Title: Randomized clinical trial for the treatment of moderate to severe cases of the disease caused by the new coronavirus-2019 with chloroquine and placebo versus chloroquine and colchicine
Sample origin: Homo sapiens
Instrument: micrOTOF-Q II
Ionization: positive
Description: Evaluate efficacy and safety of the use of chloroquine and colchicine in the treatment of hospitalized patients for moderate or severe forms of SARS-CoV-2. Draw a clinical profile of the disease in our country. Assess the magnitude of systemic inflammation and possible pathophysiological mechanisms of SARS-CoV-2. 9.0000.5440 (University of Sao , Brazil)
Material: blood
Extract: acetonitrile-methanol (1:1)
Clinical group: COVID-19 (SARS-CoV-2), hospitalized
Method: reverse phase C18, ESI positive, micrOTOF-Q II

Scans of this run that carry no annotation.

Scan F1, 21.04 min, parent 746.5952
111.1331 2
124.9970 7
184.0711 9
337.3762 2
379.3295 2
387.1559 2
387.4034 2
418.8123 2
441.2735 2
495.3848 2
504.4605 2
509.4002 2
546.2917 1
589.4800 2
605.5364 2
686.0627 2
687.4932 2
728.5812 2
729.5137 2
743.5150 7
744.5631 22
746.5912 100

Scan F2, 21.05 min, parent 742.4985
104.1016 7
125.0101 3
129.0717 4
184.0809 6
291.1859 3
361.2778 3
363.1735 2
469.3194 2
595.4723 3
598.6147 3
605.5873 3
624.9958 2
649.5281 3
672.4486 2
702.4796 2
722.4471 2
724.8415 3
727.5517 5
731.3444 2
738.4337 3
740.4792 7
742.4948 100

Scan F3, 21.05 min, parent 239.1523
95.6666 12
107.0700 11
169.4425 100
216.0797 9

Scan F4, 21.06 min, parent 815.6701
98.9766 5
133.0825 4
184.1140 5
307.3116 3
502.3325 6
527.3289 3
554.5562 3
623.5358 5
677.6453 4
678.3685 4
710.3794 5
759.5238 5
760.5760 100
761.5779 23
761.8826 4
770.2171 4
772.5074 4
776.5691 4
776.7657 3
787.6209 3
793.4701 8
815.6635 15

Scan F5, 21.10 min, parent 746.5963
95.0766 2
104.1020 5
124.9908 2
184.0682 6
284.0027 1
341.2896 2
349.2943 2
357.3409 1
362.2877 2
503.2985 5
605.5384 8
606.5186 3
607.5829 2
676.2386 2
679.1907 2
700.0634 2
702.4686 2
727.5455 4
728.5598 5
743.5092 8
744.5781 43
746.5952 100

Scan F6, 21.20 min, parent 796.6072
98.0864 5
104.1092 8
123.1131 5
124.9922 14
184.0789 33
479.3286 5
502.3364 5
544.0049 6
607.4273 4
649.5474 5
655.5625 11
673.4456 4
699.8572 6
700.2071 4
703.5282 5
739.4821 19
740.4608 11
740.6875 8
760.5808 16
782.5325 8
794.1020 4
796.6129 100

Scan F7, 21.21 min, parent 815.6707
291.0241 5
372.0045 4
378.3743 5
478.3236 5
504.3611 3
532.2484 4
545.9998 3
575.6706 5
582.2435 3
623.4733 4
626.2859 3
627.5539 4
638.4618 3
639.1359 4
760.5738 100
761.5789 23
763.9432 3
774.0283 3
782.5131 4
783.5654 4
798.5570 3
800.5497 4

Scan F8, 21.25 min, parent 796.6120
86.0908 10
98.9776 5
109.0596 5
124.9968 24
184.0696 32
378.2907 5
389.8681 5
507.0417 4
578.5128 4
642.1444 4
656.5826 10
701.4727 6
723.2477 5
739.4457 38
739.6499 6
740.4658 12
760.5771 6
781.6209 9
782.5627 8
786.5810 6
795.0994 5
796.6044 100

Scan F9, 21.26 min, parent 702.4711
98.9773 8
100.0946 4
104.0960 5
124.9962 10
127.1440 3
281.1922 4
357.3341 3
358.3137 3
396.2830 4
415.2645 4
437.2292 4
503.3435 3
558.4161 4
641.3911 4
642.3832 3
648.3765 4
662.8696 4
683.5153 21
684.5388 8
685.5280 4
700.5507 37
702.4752 100

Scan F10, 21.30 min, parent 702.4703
98.9728 3
104.1026 3
124.9953 6
184.0571 6
313.3057 3
320.2464 2
358.3263 5
397.2189 2
419.4621 2
426.3422 3
436.2260 4
442.2116 2
446.4685 3
503.3087 12
526.7743 2
614.9838 3
639.5033 3
662.3828 2
683.5176 13
684.5196 6
700.5325 9
702.4683 100

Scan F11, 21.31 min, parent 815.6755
104.0960 3
124.9954 4
126.9996 4
184.0689 9
186.0925 5
342.7460 5
419.2557 5
423.0500 2
461.1064 2
504.3427 4
758.5344 4
759.5145 4
760.5734 100
761.5661 14
762.6161 4
763.0200 2
798.6043 2
810.5629 4
811.5740 2
812.4676 3
813.9755 3
815.6641 21

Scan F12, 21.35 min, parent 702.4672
117.0845 2
124.9911 6
166.0287 3
184.0763 5
186.0919 3
313.2906 2
371.0845 3
415.2564 3
437.3313 3
441.2942 4
493.3643 3
505.3005 3
519.3466 2
551.4293 3
621.2886 4
641.3653 3
672.5811 4
683.5302 5
684.5174 2
698.0599 4
700.5350 13
702.4635 100

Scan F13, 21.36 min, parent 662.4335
117.0788 3
124.9977 14
184.1218 4
287.0273 3
288.1559 4
305.1849 2
308.2949 3
335.9693 3
340.2305 2
363.2805 3
389.2030 3
418.6650 4
454.3543 2
460.2439 2
525.5929 2
564.3810 3
625.3068 3
647.4641 3
649.4237 4
659.6519 3
660.6328 5
662.4403 100

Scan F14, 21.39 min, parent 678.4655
98.9780 7
111.1070 3
124.9910 3
184.0799 3
324.1095 2
327.2155 3
375.1805 3
400.3663 3
407.3108 3
419.2010 2
446.1145 2
546.3063 2
551.3031 2
598.5873 4
599.7194 3
600.5077 2
622.4357 3
634.4249 2
661.4384 14
662.4289 6
674.2156 3
678.4641 100

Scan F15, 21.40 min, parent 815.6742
124.9943 7
125.9976 12
126.9865 8
185.0823 6
363.2222 5
413.0746 4
466.3328 4
502.3489 4
506.5300 4
527.2884 6
548.3179 4
649.4595 5
650.4545 4
654.4221 4
684.1719 7
700.2114 6
760.5826 100
761.2558 4
761.5894 32
766.3643 9
783.5613 7
803.2554 5

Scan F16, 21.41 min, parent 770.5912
97.0990 7
124.9957 11
184.0607 4
313.2641 6
368.3058 5
375.8871 7
433.0031 6
502.3296 5
540.3112 5
541.4426 5
599.4832 6
600.4720 6
632.5658 5
678.4686 5
703.1251 5
729.5719 5
760.5714 27
760.7460 7
761.5764 21
767.4933 6
768.5612 26
770.5864 100

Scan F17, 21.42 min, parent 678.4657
104.1179 2
124.9920 3
126.0019 4
134.0089 2
274.0999 3
308.2905 2
352.8798 3
469.2342 3
496.3391 3
522.3600 3
536.3117 3
575.4102 3
643.3033 2
661.4216 13
662.4497 5
663.4268 3
671.5614 2
674.6529 2
675.5710 3
676.5040 2
676.7993 3
678.4662 100

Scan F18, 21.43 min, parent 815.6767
98.9731 9
184.0675 5
289.9888 4
293.0249 5
443.2336 4
522.3116 4
529.3815 5
552.1135 3
649.4419 3
657.0353 5
666.7682 3
739.6051 3
759.5467 5
760.5711 100
760.9671 3
761.5790 31
774.3789 4
783.5538 3
798.5389 4
798.7260 4
801.5589 3
812.5903 4

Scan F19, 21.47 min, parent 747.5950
121.0950 4
124.9964 12
184.0722 9
292.2819 5
300.0244 5
311.3151 5
408.2543 5
459.2822 5
464.3745 5
504.3246 4
525.7070 6
547.3590 6
605.5445 37
606.5379 30
619.4334 5
640.3929 4
673.8910 5
740.4998 4
744.5624 37
745.3386 4
745.5845 68
747.5952 100

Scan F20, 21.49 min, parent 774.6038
124.9932 100
184.0727 32
221.8624 63
285.1055 63
335.2766 34
510.4878 41
570.9634 37
575.4935 42
578.4901 30
635.6354 50
643.4839 18
708.2990 17
712.5760 20
715.5126 54
718.4943 46
722.3078 36
722.5148 30
724.1056 20
759.5305 86
760.6333 30
771.1868 26
773.0951 21

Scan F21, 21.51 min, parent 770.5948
105.1078 6
107.1321 5
124.9933 21
184.0656 21
217.2186 5
265.1382 6
265.2717 5
462.3494 7
503.3846 5
505.3537 5
576.4474 5
577.5189 9
629.5464 6
650.4369 7
723.4827 9
755.6121 5
759.6829 5
760.5937 45
761.5831 26
762.5941 18
768.5638 18
770.5952 100

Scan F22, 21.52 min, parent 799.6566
98.9779 4
104.0995 4
123.1425 3
125.0013 10
184.0701 27
185.0612 3
280.2576 3
318.9123 4
354.3702 4
478.3460 4
494.3918 3
623.5956 4
670.1957 5
722.5361 3
723.1844 5
740.4540 9
741.4610 4
743.4890 6
760.6182 3
782.6154 7
796.0739 3
799.6481 100

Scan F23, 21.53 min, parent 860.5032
104.1036 42
268.0669 30
283.9930 43
284.9910 100
291.1627 41
488.0048 58
520.4796 45
522.2582 31
578.5617 32
579.2398 25
604.2957 39
605.2769 38
657.6060 35
678.7327 32
702.3572 28
760.5515 29
761.5748 73
762.5753 50
771.4417 27
804.5339 30
843.5176 42
847.7145 30

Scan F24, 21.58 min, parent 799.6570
104.1152 9
124.9951 13
125.9969 3
184.0724 12
283.1053 3
305.9611 4
445.5173 3
502.3232 4
527.7690 4
548.0812 6
624.1954 3
694.4520 4
740.4514 5
741.4783 7
742.6065 3
746.6544 3
748.5200 3
762.5569 4
781.6881 3
785.5225 3
795.9582 3
799.6498 100

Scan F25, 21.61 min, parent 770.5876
97.0927 4
109.1001 3
293.2118 3
482.3506 4
525.2137 4
600.4811 3
626.5675 3
630.6189 4
673.5195 4
708.4192 4
711.5067 3
724.5105 6
726.4827 3
732.4587 3
754.6433 4
758.1051 3
760.5723 25
761.5666 17
761.7314 4
767.5458 4
768.5553 19
770.5970 100

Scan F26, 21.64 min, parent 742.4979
104.1012 7
105.0361 3
124.9954 12
146.9701 3
184.0744 7
482.3306 5
572.2856 3
599.4849 3
599.6813 3
605.5260 10
606.2959 3
606.5359 3
621.3828 3
634.6843 3
650.4164 4
651.3765 3
663.3506 3
681.4979 4
721.4904 4
727.5526 3
729.5429 3
742.4897 100

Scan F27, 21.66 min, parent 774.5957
104.1121 55
124.9903 71
125.9978 100
138.0959 55
184.0894 82
284.9877 77
526.6904 43
528.3484 100
578.1688 29
676.3470 63
704.0941 57
712.8397 41
714.4598 43
718.4749 32
730.5159 36
732.4781 43
745.5331 59
757.5250 43
759.5305 61
760.5394 39
770.2813 52
770.5486 39

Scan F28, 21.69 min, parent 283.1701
89.0344 97
104.9102 56
177.0168 100
259.2493 71
269.0281 82
281.3257 38

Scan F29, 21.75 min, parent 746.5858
97.0909 3
98.9871 5
104.1021 5
109.0884 3
124.9932 7
184.0676 6
265.2453 2
284.0083 3
384.1943 2
397.2700 3
505.2218 2
597.1609 2
605.2832 2
605.5358 26
606.5535 15
624.1625 3
686.4069 3
711.4735 2
728.5376 3
743.4832 14
744.5698 37
746.5927 100

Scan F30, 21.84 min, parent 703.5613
86.0948 7
98.9765 14
104.1041 25
124.9949 100
163.0120 7
184.0681 54
185.0721 7
260.2218 6
264.2658 14
324.1820 6
344.1244 7
364.6795 8
387.8710 6
388.1853 8
422.3091 8
612.8899 7
616.8255 7
683.5692 7
685.5568 25
700.3546 7
701.5461 12
702.0198 8

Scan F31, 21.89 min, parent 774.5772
86.0903 4
98.9760 4
104.1013 4
119.1143 3
125.0077 5
184.0655 6
324.0576 3
342.0806 3
396.3005 5
409.0617 2
428.7869 4
491.3599 2
504.3405 4
547.3320 5
591.3674 3
615.6451 3
633.5513 3
667.2861 4
691.0416 4
764.4929 4
766.5153 3
774.5763 100

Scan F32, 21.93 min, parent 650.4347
104.0963 1
115.0724 1
124.9993 5
184.0822 2
227.8350 1
302.3031 1
376.2860 1
394.2098 1
419.3522 1
429.2460 1
442.1753 1
497.3235 1
505.3086 1
578.2401 1
598.3687 1
606.5400 1
612.3448 1
633.3704 1
637.3059 1
642.4175 1
648.4098 2
650.4301 100

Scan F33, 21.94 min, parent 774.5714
124.9936 2
184.0700 10
185.0640 3
311.0513 1
403.2228 1
476.8959 1
502.3290 4
503.3587 1
504.3600 1
509.8783 1
512.3345 1
592.0988 1
635.5211 1
640.0800 2
654.4798 2
684.5557 2
718.5587 1
759.5450 1
770.1907 1
771.0498 1
771.7413 1
774.5651 100

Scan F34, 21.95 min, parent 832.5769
95.0840 13
97.0603 9
146.9758 6
262.2518 7
357.9713 6
379.0392 6
395.2198 10
443.5102 6
461.1342 7
592.3512 8
623.6135 7
627.5123 7
651.5556 7
652.5620 20
678.5292 7
760.5630 9
765.4705 9
773.4787 6
774.4830 10
775.4886 13
776.5709 8
832.5712 100

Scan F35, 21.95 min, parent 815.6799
124.9905 5
184.0733 5
185.0652 4
265.9897 5
281.8377 4
436.2239 4
478.3078 4
479.2963 3
555.2632 5
756.1564 3
759.5914 4
760.2108 3
760.5809 100
761.5851 36
762.5574 3
783.4700 4
783.6053 4
798.5654 3
809.5820 4
810.5750 4
811.5905 5
815.6780 42

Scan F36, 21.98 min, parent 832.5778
105.0583 8
109.0928 7
146.9833 17
184.0717 7
365.2901 11
395.3618 7
489.2163 14
506.3716 7
520.4785 8
613.6143 7
628.5356 8
630.7223 7
649.5153 15
700.4365 7
744.3665 10
760.5735 20
773.4915 7
773.6263 11
774.5310 9
776.5629 13
827.6454 8
832.5721 100

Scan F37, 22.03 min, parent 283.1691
90.0595 48
101.0559 35
116.9605 31
117.0605 73
125.0141 44
127.0372 54
143.0609 100
228.0431 24
257.0823 52

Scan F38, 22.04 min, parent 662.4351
95.0428 3
98.0512 3
98.9770 3
125.9968 5
301.1041 3
308.2913 4
319.1200 2
381.0468 3
383.9704 4
460.2631 3
461.2911 3
478.3481 3
494.2808 3
508.3238 3
567.4636 3
601.2896 4
608.5735 3
617.2344 3
647.4431 5
659.7621 2
660.6384 4
662.4354 100

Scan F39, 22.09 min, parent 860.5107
184.0641 34
267.9911 100
284.0033 77
286.0200 27
314.0277 28
340.2861 32
380.2749 30
404.1047 21
522.3583 21
533.3990 29
578.5283 47
604.2605 27
605.5028 27
703.4642 52
725.5508 54
761.6116 32
781.1853 30
814.6662 24
816.2464 22
828.5290 30
843.4860 28
844.6825 24

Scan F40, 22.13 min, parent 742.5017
94.0650 1
97.0586 2
98.9754 2
107.0845 2
124.9942 4
184.0721 6
313.2658 1
366.2931 1
557.3915 2
599.4892 2
605.5437 8
644.5011 2
650.2399 2
666.5048 1
682.4509 4
703.5642 2
704.5948 2
711.5693 2
725.5328 3
727.5571 3
740.4498 4
742.4955 100

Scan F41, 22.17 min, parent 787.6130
98.9742 2
104.0960 3
124.9980 8
125.9982 1
184.0772 6
185.0755 2
269.1511 1
353.1960 1
388.4090 1
398.6902 2
479.3185 1
524.3531 1
604.5274 1
649.4907 2
668.5480 1
704.5772 1
731.4428 1
742.4932 1
756.6481 1
769.6401 1
771.4699 1
787.6059 100

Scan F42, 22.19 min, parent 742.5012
86.0899 2
104.0997 2
124.9969 5
184.0719 5
280.2499 2
298.2319 1
361.1630 1
415.2527 1
504.3320 2
605.5505 10
666.4432 2
682.4465 9
683.4131 2
684.4409 2
703.5516 2
704.7384 1
711.9172 1
725.5707 4
726.5541 4
727.5484 2
740.4504 8
742.4982 100

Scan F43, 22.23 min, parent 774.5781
104.1114 3
124.9911 7
184.0757 6
258.0638 2
264.2600 3
313.2822 3
338.2670 3
353.2301 2
455.9476 2
514.1980 2
591.3239 2
633.5075 2
633.5994 2
685.6243 2
708.4607 3
715.3768 3
716.4091 3
718.4747 4
725.5609 4
726.7046 2
737.7593 2
774.5723 100

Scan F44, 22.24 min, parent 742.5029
104.0990 3
124.9951 5
184.0681 7
309.2861 2
310.2690 2
557.3763 2
558.4581 3
581.1375 2
599.4818 3
605.5437 10
650.4221 2
682.4468 13
683.4498 6
703.6068 3
704.5800 3
705.0358 2
725.5499 11
726.5363 5
727.5323 4
727.6767 3
740.4607 4
742.5059 100

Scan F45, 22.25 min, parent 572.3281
86.0942 19
124.9902 26
136.1328 13
143.0186 14
152.1396 7
184.0590 16
238.9485 10
286.0986 12
294.2020 12
309.1782 16
341.3352 10
365.2441 14
371.2265 20
372.2146 12
421.2342 12
504.3354 15
513.2474 25
514.2499 16
539.4361 7
555.3976 8
570.2995 17
572.3283 100

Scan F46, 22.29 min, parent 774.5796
124.9957 19
184.0667 4
185.0868 4
245.8835 8
319.0088 3
362.2378 3
512.3381 4
545.4803 4
553.5443 6
649.3156 5
725.5546 3
731.5641 3
734.4482 4
741.5032 4
742.5398 4
745.4664 4
757.6084 5
759.5025 3
761.8971 3
770.3581 3
772.5224 4
774.5847 100

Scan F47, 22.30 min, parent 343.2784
97.0684 10
98.9791 20
104.1078 10
133.0748 20
249.8756 5
263.0789 4
264.2674 100
265.0856 6
265.2796 26
282.9991 3
283.1766 14
327.1977 49
328.2039 28
335.1979 14
341.3965 15

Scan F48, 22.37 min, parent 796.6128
86.0970 4
98.9821 9
104.1023 6
124.9941 11
146.9970 4
184.0727 16
280.9694 6
282.0137 4
378.3636 5
457.1887 3
578.5030 6
603.5071 4
613.4874 5
669.4461 3
739.4758 15
740.4533 8
743.2722 5
753.3580 4
761.5212 4
780.6030 4
782.6985 3
796.6099 100

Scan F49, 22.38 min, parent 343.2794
89.0594 17
96.0785 12
103.0452 12
125.0154 6
133.0813 24
264.0332 8
264.2606 100
265.0317 5
265.2739 41
266.1047 8
266.2859 9
283.1754 35
298.0167 17
327.0119 8
327.1930 82
328.2130 31
341.0985 2
341.3997 11

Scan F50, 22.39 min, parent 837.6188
104.1011 38
301.0368 14
309.2714 13
327.0035 14
431.2030 7
436.4230 9
469.4144 20
552.3100 11
591.3238 9
595.3738 2
602.2128 10
615.4974 7
741.5410 6
771.5231 17
780.5253 11
782.5706 13
782.9841 9
797.6716 3
820.6173 5
834.1365 3
837.6116 100

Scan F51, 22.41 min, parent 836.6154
66.9725 4
104.1047 10
184.0829 16
243.2001 14
512.4521 7
525.2578 11
544.4905 8
633.5656 10
636.9254 5
725.5607 8
780.5120 6
781.5663 5
788.3170 6
802.5350 6
810.5855 8
821.7436 4
832.3846 5
833.5304 7
833.9584 5
834.5726 5
835.0903 6
836.6211 100

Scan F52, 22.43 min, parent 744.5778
104.1029 7
124.9969 14
184.0832 6
308.2793 3
308.3677 3
426.3107 3
600.5197 4
601.4967 7
605.5405 22
606.5377 13
682.4391 7
683.4433 3
703.5402 6
704.5637 4
705.5563 3
723.5008 3
725.5454 17
726.5626 4
740.1609 3
741.5136 17
742.4998 71
744.5723 100

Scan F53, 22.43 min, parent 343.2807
95.0758 28
98.9769 20
133.0781 23
166.0204 4
202.0155 21
230.7605 4
256.2670 23
258.1682 7
263.8959 11
264.2640 100
265.2636 23
283.1770 13
284.8189 8
326.8597 8
327.1994 95
328.2017 12
341.4043 20

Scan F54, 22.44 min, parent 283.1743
100.0653 100
109.0681 71
116.0533 92
136.1043 19
160.0841 85
199.1158 42
251.0809 50

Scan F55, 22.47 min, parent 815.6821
104.1011 5
124.9969 3
166.0744 4
184.0844 11
186.0792 5
266.2478 3
280.2543 5
406.2732 5
419.2626 5
493.1937 3
577.0374 3
577.4973 5
627.4452 5
685.3843 6
702.4780 6
703.5911 4
756.8080 4
759.5355 4
760.5790 100
761.5818 15
801.5774 6
815.6941 52

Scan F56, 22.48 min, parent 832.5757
111.1058 16
133.0841 18
146.9812 15
264.2923 22
283.9789 18
341.2967 15
443.2323 15
489.5970 21
492.4803 14
511.1262 19
511.4786 15
643.7382 17
649.5043 14
650.4161 13
652.5984 23
678.4391 14
754.5598 14
761.5267 15
789.6733 14
791.6000 23
816.6036 15
832.5814 100

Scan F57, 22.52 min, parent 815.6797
104.1133 5
184.0676 15
185.0784 3
186.0693 4
312.1451 5
375.1255 7
389.0714 4
423.1078 5
439.3125 5
480.2890 4
521.5228 6
626.6910 4
660.4296 4
678.4692 4
701.5223 4
739.3985 4
760.5694 100
761.5773 13
763.9005 5
781.4289 4
810.6288 4
815.6769 58

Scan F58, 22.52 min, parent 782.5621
86.0928 2
98.9770 5
104.1116 2
124.9993 8
184.0680 2
283.9832 2
361.2518 2
361.9950 2
391.2933 2
392.2807 2
442.2504 2
502.3143 4
585.1497 2
599.5311 2
623.8865 2
676.8718 3
723.4854 8
724.4727 5
743.9195 3
765.4830 2
767.6302 2
782.5546 100

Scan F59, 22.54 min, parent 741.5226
91.0479 3
105.0636 5
124.9967 3
184.0734 2
313.2718 6
361.2585 2
454.2884 2
599.4945 100
600.4981 43
601.4897 6
682.4395 8
725.5514 4
726.5370 4
741.5173 29

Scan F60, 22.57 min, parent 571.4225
89.0518 38
107.0764 28
124.9905 83
133.0741 96
152.9012 25
283.1779 29
311.2205 28
341.3380 44
351.2025 28
371.2198 100
441.2638 35
448.3925 24
459.2672 25
465.3231 23
494.8448 28
502.3052 38
506.2083 24
513.2582 37
520.3305 55
547.3136 25
551.2916 24
569.5183 23

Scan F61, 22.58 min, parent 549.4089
95.0839 31
98.9826 37
104.0986 36
107.0922 31
124.9887 100
133.0837 97
309.1898 37
327.1994 39
353.1896 90
371.2031 98
412.2815 36
433.3320 30
441.4517 36
447.3879 35
458.2961 31
481.0968 42
503.2934 53
503.4835 31
504.3050 31
509.3144 41
546.6198 36
547.3314 98

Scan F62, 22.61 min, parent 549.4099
104.0965 37
124.9972 100
133.0838 90
184.1010 32
265.1947 39
291.2129 28
297.3121 80
298.3441 49
306.2454 37
307.1660 30
309.1742 45
327.2009 28
341.3346 51
353.2288 30
385.3642 37
411.3177 60
429.3438 30
491.4212 41
503.3071 35
508.4370 30
535.4761 29
547.3395 32

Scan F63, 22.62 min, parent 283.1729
54.9091 36
101.0928 95
104.0452 77
117.0711 100
118.0650 91
